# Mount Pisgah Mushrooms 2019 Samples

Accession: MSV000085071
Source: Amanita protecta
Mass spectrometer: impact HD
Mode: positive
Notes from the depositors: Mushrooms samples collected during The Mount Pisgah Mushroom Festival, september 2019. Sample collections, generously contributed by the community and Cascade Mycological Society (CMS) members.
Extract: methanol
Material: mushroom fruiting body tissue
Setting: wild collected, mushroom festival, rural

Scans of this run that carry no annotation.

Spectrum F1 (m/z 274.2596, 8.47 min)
mz,intensity
274.2597,100
256.2495,19
106.0595,9
102.0632,6
230.1223,5
254.2300,4
205.0484,4
257.2470,4
191.0690,4
117.0433,4
105.0402,3
255.2337,3
175.1026,3
230.2265,3

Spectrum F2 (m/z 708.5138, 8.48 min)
mz,intensity
607.3907,100
551.3271,94
663.4546,84
495.2626,73
608.3924,44
664.4581,43
552.3301,37
496.2661,26
439.2000,11
609.3975,9
665.4633,8
553.3351,7
446.3432,6
497.2690,4
440.1990,4
236.1316,3
498.3752,3
708.5076,2
383.1357,2
472.3585,2

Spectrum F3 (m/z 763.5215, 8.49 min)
mz,intensity
101.0417,100
760.6113,52
498.3752,32
761.6156,28
502.4070,28
236.1325,16
104.0777,11
503.4149,11
480.3615,10
499.3797,10
500.3932,6
102.0425,5
163.9873,5
103.0574,4
603.5441,4
97.0453,3
663.4539,3
484.3931,3
761.4598,3
575.5028,3
625.5141,3
504.4112,3

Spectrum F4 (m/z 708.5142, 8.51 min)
mz,intensity
551.3268,100
607.3904,99
495.2626,82
663.4554,76
608.3930,43
664.4591,40
552.3300,39
496.2665,24
439.1985,14
609.3989,9
665.4610,8
553.3309,6
497.2660,4
446.3425,4
440.2000,3
383.1347,2
708.5132,2

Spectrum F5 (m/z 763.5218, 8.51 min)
mz,intensity
101.0415,100
760.6108,35
498.3757,22
502.4059,18
761.6168,17
104.0777,11
236.1335,10
499.3800,8
102.0443,7
480.3639,5
503.4119,5
500.3955,4
97.0444,3
484.3935,3
603.5310,3
607.3900,3
163.9866,2
104.0427,2
102.0994,2
625.5143,2

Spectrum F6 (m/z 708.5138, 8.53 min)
mz,intensity
551.3265,100
495.2623,96
607.3910,91
663.4542,70
608.3939,40
552.3304,40
664.4594,34
496.2658,32
439.1983,17
609.3967,9
665.4622,7
497.2705,6
446.3434,6
553.3332,6
440.2021,5
383.1313,3
498.3742,3
708.5134,2
236.1335,2
447.3497,2

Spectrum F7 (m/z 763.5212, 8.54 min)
mz,intensity
101.0414,100
760.6105,60
761.6146,39
498.3744,38
502.4094,31
236.1332,23
104.0779,17
503.4115,9
499.3759,8
480.3653,7
500.3879,7
102.0424,6
484.3977,6
163.9851,6
102.1003,5
575.5024,4
603.5264,3
761.4731,3
481.3703,3
162.0895,3
482.3764,3
625.5159,3

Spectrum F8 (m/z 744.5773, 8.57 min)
mz,intensity
657.5074,100
744.5753,71
658.5119,45
603.5342,31
463.2104,20
670.5385,20
741.4467,14
604.5360,14
461.2001,13
742.4529,12
659.5155,10
741.6468,8
671.5420,6
142.9235,6
685.4444,6
124.9109,6
265.2355,5
464.2147,5
685.5067,5
741.3971,5
673.5754,5
345.1466,5

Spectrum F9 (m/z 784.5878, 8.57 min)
mz,intensity
184.0527,100
699.5575,13
695.5253,7
782.5938,7
124.0603,5
185.0547,4
784.5884,4
700.5655,3
122.0707,3
105.0400,3
712.5919,2
207.9800,2
696.5250,2

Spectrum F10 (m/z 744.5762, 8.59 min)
mz,intensity
657.5068,100
744.5764,69
658.5141,58
603.5306,27
670.5386,18
463.2159,16
659.5147,14
741.4553,9
615.4972,9
124.9096,8
671.5499,7
461.2009,7
741.6384,7
462.2063,7
604.5375,6
175.0101,6
265.2389,6
415.2768,5
742.4567,5
142.9208,5
685.4257,5
137.0335,5

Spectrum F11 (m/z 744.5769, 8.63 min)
mz,intensity
657.5093,100
744.5781,60
658.5148,39
615.4946,24
670.5452,19
603.5344,18
463.2143,16
461.2007,15
741.4382,13
659.5164,9
616.4998,8
604.5379,8
742.6646,6
124.9047,6
415.2753,5
671.5276,5
742.4593,5
464.2115,4
617.5186,4
685.4960,4
641.5107,4
741.5897,3

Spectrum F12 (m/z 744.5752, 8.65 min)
mz,intensity
657.5051,100
744.5784,74
658.5101,41
615.4956,30
670.5378,24
603.5338,23
616.4975,23
604.5373,21
463.2155,20
659.5175,13
461.2020,11
741.4382,9
671.5427,8
741.6422,7
181.0605,7
685.5075,7
142.9218,6
175.0155,5
742.6321,5
415.2802,5
660.5234,5
742.4482,5

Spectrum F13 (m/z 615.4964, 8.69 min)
mz,intensity
615.4950,100
613.5590,6
559.5129,5
299.2928,5
282.2619,4
281.2918,4
613.3301,4
109.0735,3
223.0755,3
176.0464,3
311.2830,3
613.4973,3
175.0146,3
325.0657,3
239.1028,3
256.0954,3

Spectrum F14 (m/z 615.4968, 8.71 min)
mz,intensity
615.4940,100
282.2668,5
123.0163,4
299.2924,4
559.5252,4
613.5566,3
613.3420,3
613.4500,3
537.5326,3
560.5240,3
351.1746,3
613.5217,3
251.1118,2

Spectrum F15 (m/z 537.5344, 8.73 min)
mz,intensity
282.2655,100
283.2694,25
299.2925,22
281.2835,17
300.2965,7
537.5323,3
284.2778,3

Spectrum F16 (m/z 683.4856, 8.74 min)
mz,intensity
615.4965,100
616.5010,56
551.3260,17
495.2645,17
617.4998,14
607.3954,13
663.4553,9
552.3345,8
559.5226,6
681.2816,6
608.3963,5
664.4636,5
496.2669,5
439.1938,5
90.9467,4
664.5010,4
175.0119,4
553.3392,4
618.5041,3
353.1850,3
680.4533,3
371.1799,3

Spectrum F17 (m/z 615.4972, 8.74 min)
mz,intensity
615.4953,100
559.5148,11
537.5320,9
613.5465,9
282.2682,9
123.0143,7
323.1413,7
612.5244,5
299.2919,5
538.5392,5
251.1026,4
197.0539,4
281.2850,4

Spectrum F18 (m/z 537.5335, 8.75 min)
mz,intensity
282.2670,100
283.2696,28
299.2933,20
281.2834,18
300.2965,5
537.5363,3
499.2747,3
284.2769,2
256.2485,2
123.0147,2

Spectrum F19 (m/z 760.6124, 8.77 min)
mz,intensity
760.6107,100
498.3756,67
502.4091,22
641.5162,22
236.1326,19
480.3624,16
642.5209,15
499.3779,12
184.0533,8
757.6002,7
101.0417,7
670.5108,6
673.5378,6
500.3770,5
603.5273,5
757.6777,5
484.3958,5
643.5231,4
144.0780,4
758.5884,3
503.4102,3
575.5075,2

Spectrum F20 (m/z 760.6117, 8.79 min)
mz,intensity
760.6103,100
498.3758,54
502.4077,27
499.3796,18
236.1326,17
641.5099,13
757.5780,9
480.3644,9
101.0426,7
184.0523,7
671.5264,7
500.3846,7
642.5139,6
758.5736,4
670.5298,4
503.4180,4
481.3595,3
144.0773,3
758.6528,3
615.4977,3
757.6375,3
482.3792,3

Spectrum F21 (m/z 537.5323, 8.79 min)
mz,intensity
282.2655,100
299.2937,19
283.2676,18
281.2813,13
311.2844,7
184.9586,6
535.2839,5
256.2465,5
176.0450,5
535.3204,4
155.0806,3
499.2766,3
300.2945,3
105.0414,3
284.2811,3
365.1630,3
175.0125,3
243.0429,3
180.0506,3
293.1201,2
123.0132,2
225.0575,2

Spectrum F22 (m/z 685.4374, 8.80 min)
mz,intensity
685.4388,100
615.4969,64
616.5015,26
683.6318,4
617.4951,3
683.4399,3
683.4926,3
313.2615,3
683.3411,2
300.2741,2
282.2633,2
666.6450,2
683.5662,2
175.0120,2
104.0770,2
299.2965,2
682.5553,2
351.1091,2

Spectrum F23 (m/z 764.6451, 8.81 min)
mz,intensity
764.6440,100
761.6157,31
502.4086,29
498.3746,17
175.0130,13
499.3776,10
236.1321,10
101.0421,8
503.4081,8
762.6170,8
480.3614,7
500.3893,7
708.5859,5
641.5186,5
484.3957,3
481.3713,2
760.6018,2
761.4429,2
485.3990,2
172.0144,2
237.1360,2
501.3752,2

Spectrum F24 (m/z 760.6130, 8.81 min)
mz,intensity
760.6113,100
498.3772,52
502.4080,24
499.3812,14
101.0411,14
236.1356,13
480.3646,13
758.5974,11
503.4123,8
757.6147,8
641.5143,8
671.5250,7
670.5156,6
184.0506,6
481.3692,5
500.3897,4
642.5224,4
484.3996,4
575.5092,3
673.4756,3
643.5242,3
237.1404,3

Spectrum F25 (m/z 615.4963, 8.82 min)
mz,intensity
615.4974,100
613.5483,11
313.2646,10
613.3362,7
311.1273,6
137.0347,5
104.0788,5
123.0881,5
183.0418,5
613.4398,5
295.1360,5
263.1554,5

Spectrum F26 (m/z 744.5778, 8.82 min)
mz,intensity
657.5065,100
744.5758,73
615.4962,42
658.5107,37
603.5336,18
616.5024,17
670.5403,15
659.5203,10
741.4259,9
741.6633,8
461.1968,8
617.5075,6
741.5945,6
604.5389,5
277.1273,5
428.3042,5
463.2086,5
406.3228,5
175.0119,4
415.2864,4
197.0615,4
641.5131,4

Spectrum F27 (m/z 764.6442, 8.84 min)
mz,intensity
764.6447,100
175.0126,28
761.6165,28
502.4088,28
498.3775,26
503.4074,12
499.3792,11
236.1345,11
762.6207,11
641.5148,8
101.0430,7
484.3945,6
500.3917,6
480.3640,4
625.5154,3
501.3872,3
642.5185,3
708.5841,3
176.0458,2
709.5774,2
162.0881,2
482.3849,2

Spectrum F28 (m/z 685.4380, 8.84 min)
mz,intensity
685.4362,100
615.4958,78
616.4965,36
617.4868,4
683.6542,4
282.2720,4
683.5662,3
300.2764,3
666.6492,3
615.2318,3
181.0592,3
683.3659,3
96.8932,3
337.2619,3
303.2234,2
383.1579,2
309.3246,2
184.9596,2
265.2430,2
683.5070,2
90.9494,2
375.2357,2

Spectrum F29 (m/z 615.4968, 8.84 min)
mz,intensity
615.4934,100
613.5435,11
161.9899,7
613.3615,7
369.1665,6
314.2646,6
179.0860,5
613.2708,5

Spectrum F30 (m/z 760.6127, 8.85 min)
mz,intensity
760.6097,100
498.3754,47
502.4084,19
236.1311,19
499.3779,15
101.0416,13
480.3664,13
641.5122,12
758.6070,9
500.3889,9
670.5206,7
757.5906,7
615.4984,6
671.5137,5
484.3954,5
481.3742,4
144.0782,4
175.0129,4
503.4088,4
603.5386,3
337.2637,3
757.5106,3

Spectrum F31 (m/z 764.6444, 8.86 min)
mz,intensity
764.6433,100
761.6150,30
502.4065,29
498.3772,16
236.1330,16
499.3803,15
641.5128,14
762.6166,12
175.0136,10
101.0420,7
503.4119,7
500.3864,7
480.3667,6
708.5809,4
481.3668,4
642.5204,3
760.6136,2
144.0753,2
484.3982,2
501.3914,2
709.5950,2
706.6330,2

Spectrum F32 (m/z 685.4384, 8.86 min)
mz,intensity
685.4372,100
615.4965,25
616.5024,17
683.3549,4
667.6379,4
264.2539,3
547.4672,3
300.2785,3
617.5068,2
683.4454,2
666.6487,2
682.3904,2
441.2503,2
184.9588,2
683.5638,2
683.6290,2
223.0711,2
496.2702,2

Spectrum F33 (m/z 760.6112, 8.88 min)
mz,intensity
760.6108,100
498.3749,46
502.4072,27
236.1331,23
499.3819,16
641.5117,15
480.3638,12
758.5827,10
757.5867,10
671.5208,9
500.3858,9
101.0413,9
670.5070,7
484.3926,7
184.0511,7
642.5159,6
503.4119,5
673.4840,5
144.0775,4
481.3669,3
672.5280,3
161.1107,3

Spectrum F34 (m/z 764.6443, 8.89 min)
mz,intensity
764.6424,100
502.4086,40
761.6143,29
498.3740,19
236.1330,15
499.3794,13
641.5068,10
762.6191,9
101.0414,9
503.4130,9
480.3653,7
500.3913,6
484.3936,5
708.5742,5
706.6320,5
625.5209,4
603.5298,3
237.1359,3
163.9860,3
760.6115,3
144.0781,3
761.4564,2

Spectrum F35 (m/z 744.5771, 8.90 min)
mz,intensity
657.5057,100
744.5786,77
658.5085,58
670.5398,22
603.5377,16
659.5141,12
463.2097,11
671.5405,10
461.1988,7
184.0512,7
741.4455,6
741.6130,6
604.5281,5
406.3221,5
175.0142,5
673.5800,4
377.2574,4
379.2747,4
415.2895,4
742.4597,4
142.9214,3
641.5109,3

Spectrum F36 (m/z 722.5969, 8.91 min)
mz,intensity
722.5952,100
460.3595,36
685.4405,15
498.3755,13
236.1330,10
461.3606,7
442.3477,6
686.4461,5
480.3652,5
623.5027,5
603.5352,4
499.3803,4
625.5169,3
462.3670,3
604.5407,2
144.0779,2
481.3703,2
601.5144,2
624.4995,2
632.4994,2
626.5145,2
599.5016,2

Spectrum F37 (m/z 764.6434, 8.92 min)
mz,intensity
764.6441,100
761.6138,29
502.4088,27
498.3759,16
499.3816,13
762.6153,9
503.4090,8
706.6287,7
236.1292,7
500.3822,6
484.3932,5
101.0409,5
163.9869,5
481.3737,3
708.5819,3
480.3578,3
707.6362,3
760.6063,3
709.5829,3
144.0747,2
762.5145,2
184.0532,2

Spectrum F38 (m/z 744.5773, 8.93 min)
mz,intensity
657.5054,100
744.5785,55
658.5097,51
670.5372,20
603.5369,15
463.2156,12
659.5122,11
671.5458,10
741.4517,6
741.6636,6
461.2009,6
464.2221,5
437.1902,4
742.4424,4
604.5284,4
416.2656,3
124.9105,3
686.4951,3
687.5657,3
377.2593,3
379.2684,3
162.0302,3

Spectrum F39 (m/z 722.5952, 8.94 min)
mz,intensity
722.5944,100
460.3586,44
236.1327,17
498.3762,16
685.4387,16
461.3625,11
686.4421,8
442.3491,7
625.5162,6
499.3820,5
480.3631,5
120.9385,4
603.5322,4
237.1344,4
623.5106,3
604.5303,3
144.0762,3
601.5210,2
626.5160,2
719.4598,2
624.5120,2
462.3682,2

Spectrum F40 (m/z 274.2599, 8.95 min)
mz,intensity
274.2599,100
256.2486,26
106.0578,25
254.2340,10
205.0468,7
100.0825,7
88.0443,5
272.1324,5
191.0664,5
102.0618,4
230.1190,4
272.2453,3

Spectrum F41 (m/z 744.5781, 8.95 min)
mz,intensity
657.5077,100
658.5117,47
744.5781,44
603.5321,11
670.5431,10
463.2094,10
659.5152,8
461.1995,7
671.5392,6
741.4487,6
742.4401,5
604.5388,5
142.9211,4
741.6589,3
339.2816,3
415.2761,3
459.1805,3
741.6087,3
742.5984,3
601.5292,3
464.2238,2
305.2323,2

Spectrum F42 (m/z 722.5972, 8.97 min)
mz,intensity
722.5967,100
460.3593,34
236.1355,16
498.3774,14
461.3626,13
685.4388,11
499.3806,6
442.3418,6
120.9388,5
480.3611,4
625.5256,4
686.4395,4
603.5363,4
623.4958,3
237.1393,3
626.5202,3
443.3487,3
144.0777,2
601.5178,2
604.5372,2
720.6379,2
462.3657,2

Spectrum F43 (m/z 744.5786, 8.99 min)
mz,intensity
657.5085,100
744.5804,71
658.5134,40
603.5359,21
670.5419,16
463.2210,10
659.5161,9
671.5443,8
604.5361,8
742.4510,7
741.4612,6
741.6067,6
461.1958,5
415.2723,4
378.2601,4
464.2177,4
605.5408,3
175.0129,3
742.6114,3
265.2383,3
393.2907,3
365.0939,3

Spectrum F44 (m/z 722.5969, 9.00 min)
mz,intensity
722.5962,100
460.3595,42
498.3756,15
236.1321,15
685.4413,12
461.3633,12
499.3804,7
625.5173,6
442.3488,5
480.3712,5
623.4978,4
120.9390,4
686.4457,4
604.5391,3
603.5383,3
144.0785,3
626.5171,2
175.0132,2
719.5775,2
601.5246,2
607.3995,2
462.3612,2

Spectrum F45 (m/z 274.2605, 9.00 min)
mz,intensity
274.2607,100
256.2460,14
88.0435,13
106.0571,12
191.0640,7
230.1224,6
254.2333,6
100.0811,5
233.1169,5
184.9566,5
204.0723,5
212.2199,5
205.0483,4
193.0825,4
155.0669,3
230.2303,3

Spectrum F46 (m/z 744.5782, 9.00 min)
mz,intensity
657.5070,100
744.5770,56
658.5121,45
603.5317,19
670.5391,14
741.4476,13
463.2140,10
604.5425,10
659.5145,9
741.5956,8
461.2011,7
671.5457,7
265.2377,5
685.5057,4
741.6817,4
742.4492,4
142.9232,4
605.5385,4
742.5670,3
602.5280,3
742.6827,3
672.5416,3

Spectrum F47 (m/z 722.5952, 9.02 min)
mz,intensity
722.5945,100
460.3582,45
498.3756,13
461.3628,13
236.1332,12
685.4432,10
625.5182,7
442.3460,7
603.5327,5
499.3798,5
623.5006,5
601.5233,4
604.5380,4
686.4365,4
626.5151,4
120.9391,3
480.3613,3
719.4666,2
720.5806,2
144.0770,2
462.3628,2
162.0897,2

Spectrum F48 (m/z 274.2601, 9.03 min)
mz,intensity
274.2588,100
256.2485,17
106.0562,9
191.0645,7
88.0444,6
230.1238,6
102.0625,5
257.2509,4
93.0389,4
205.0475,4
184.9599,4
109.0333,4
105.0405,4
254.2348,3
107.0222,3
230.2267,3
117.0409,3
175.0091,3
188.0592,3

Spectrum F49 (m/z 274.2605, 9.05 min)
mz,intensity
274.2596,100
256.2470,20
88.0443,11
102.0641,6
84.0137,6
257.2507,6
218.0863,5
230.1274,5
95.0565,5
272.2698,4
254.2323,4
172.0879,4

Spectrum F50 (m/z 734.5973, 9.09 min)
mz,intensity
734.5938,100
472.3596,33
236.1336,20
498.3778,18
474.3734,15
473.3659,13
644.4906,11
731.5616,10
732.5675,7
480.3618,6
499.3790,6
454.3484,5
475.3785,4
163.9852,4
575.5016,4
120.9397,4
481.3744,3
184.0529,3
645.5007,3
237.1345,3
597.4914,3
573.4891,3

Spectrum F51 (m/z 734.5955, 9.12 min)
mz,intensity
734.5941,100
498.3748,27
472.3592,26
236.1322,17
474.3742,13
731.5656,13
644.4938,12
473.3577,9
163.9866,8
480.3642,7
499.3792,7
732.5593,5
645.5014,5
732.4536,5
595.4666,5
575.4972,3
573.4819,3
500.3797,3
643.4913,3
454.3486,2
475.3690,2
144.0777,2

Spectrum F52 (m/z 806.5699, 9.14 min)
mz,intensity
146.9572,100
207.9792,89
806.5687,78
623.4978,68
747.4962,56
804.5540,53
621.4841,52
745.4797,38
601.5203,32
622.4886,28
717.4428,24
624.5026,20
599.5043,19
748.5004,18
746.4897,18
603.5311,17
120.9405,11
625.5141,10
718.4490,10
804.4790,9
465.2325,9
602.5225,8

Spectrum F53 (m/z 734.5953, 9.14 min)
mz,intensity
734.5936,100
472.3594,29
498.3732,17
236.1333,16
474.3703,12
473.3589,11
163.9846,11
644.4918,9
731.5657,7
573.4919,6
595.4700,6
475.3718,5
499.3768,5
693.4479,5
454.3514,4
575.4986,4
480.3707,3
597.4866,3
120.9388,3
576.5119,3
184.0529,2
645.5007,2

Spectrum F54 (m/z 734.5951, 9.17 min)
mz,intensity
734.5967,100
472.3601,31
498.3746,19
236.1337,13
163.9859,13
474.3726,10
473.3631,8
644.4942,8
499.3824,7
595.4654,7
731.5670,5
573.4857,5
454.3525,5
120.9389,4
693.4452,4
480.3599,4
574.4902,4
596.4719,4
597.4865,3
575.4987,3
731.4549,3
646.5098,3

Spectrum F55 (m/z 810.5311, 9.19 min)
mz,intensity
207.9795,100
810.5291,17
603.5324,16
625.5159,9
146.9578,8
120.9391,8
807.5767,8
604.5366,7
624.5063,7
748.4968,5
623.4985,4
602.5224,4
723.4966,4
601.5192,4
208.9824,3
626.5213,3
808.5778,3
806.5653,2
808.5121,2

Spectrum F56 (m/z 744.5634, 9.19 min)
mz,intensity
603.5334,100
604.5377,45
657.5062,26
601.5172,12
605.5428,12
184.0520,12
265.2393,11
658.5131,11
308.2820,6
463.2188,5
600.5051,5
339.2775,4
602.5220,4
741.4457,4
670.5373,4
95.0556,3
247.2249,3
659.5117,3
135.0920,3
121.0724,3
109.0730,3
606.5397,2

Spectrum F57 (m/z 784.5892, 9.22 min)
mz,intensity
184.0527,100
207.9795,22
603.5341,19
185.0561,6
604.5372,6
784.5874,5
601.5189,4
782.5766,3
575.5027,3
782.4994,3
265.2385,2

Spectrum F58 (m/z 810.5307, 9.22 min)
mz,intensity
207.9792,100
810.5292,16
603.5350,16
146.9578,9
625.5181,8
807.5737,8
120.9389,8
624.5042,7
604.5385,7
748.4988,5
208.9810,4
623.5009,4
723.4955,4
602.5205,3
808.5779,3
626.5201,3
601.5187,3
184.0532,3

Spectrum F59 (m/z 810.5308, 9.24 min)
mz,intensity
207.9795,100
603.5346,16
810.5300,15
146.9577,13
807.5737,11
625.5153,9
624.5067,9
120.9391,7
748.4978,7
604.5395,6
623.5028,5
808.5784,4
626.5200,4
602.5203,4
184.0538,3
208.9819,3
601.5194,3
265.2388,3
723.4952,3
747.4949,2
749.5037,2
808.5134,2

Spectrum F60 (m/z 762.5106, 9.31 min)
mz,intensity
760.6110,100
575.5024,95
163.9859,66
498.3759,53
621.4859,43
576.5057,40
762.5094,36
577.5168,27
599.5032,25
719.4631,22
120.9393,20
622.4888,18
184.0526,17
236.1332,15
499.3809,15
502.4078,12
480.3635,12
600.5077,11
578.5185,10
720.4680,10
263.2211,9
350.2591,7

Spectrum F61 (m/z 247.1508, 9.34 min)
mz,intensity
124.0600,100
148.0633,29
135.9447,13
165.0902,8
145.9424,5
189.0985,5
125.0648,4
136.9585,3
149.0633,3
120.9425,3
194.8489,3
138.9511,3
118.9471,3
106.0623,3
137.9494,2
120.0533,2

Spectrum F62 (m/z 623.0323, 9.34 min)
mz,intensity
623.0318,100
540.0030,76
477.9845,29
558.0152,26
475.9895,16
393.9630,16
413.9707,12
455.9815,12
331.9406,9
541.0083,9
415.9644,8
289.9289,7
184.0531,6
351.9484,6
353.9480,4
457.9774,4

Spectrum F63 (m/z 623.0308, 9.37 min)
mz,intensity
623.0312,100
540.0042,82
477.9832,32
558.0142,28
475.9887,18
393.9635,16
455.9810,12
413.9701,10
415.9666,9
541.0048,8
331.9443,7
351.9509,6
478.9830,5
289.9312,5
353.9424,5
184.0520,4
457.9792,4
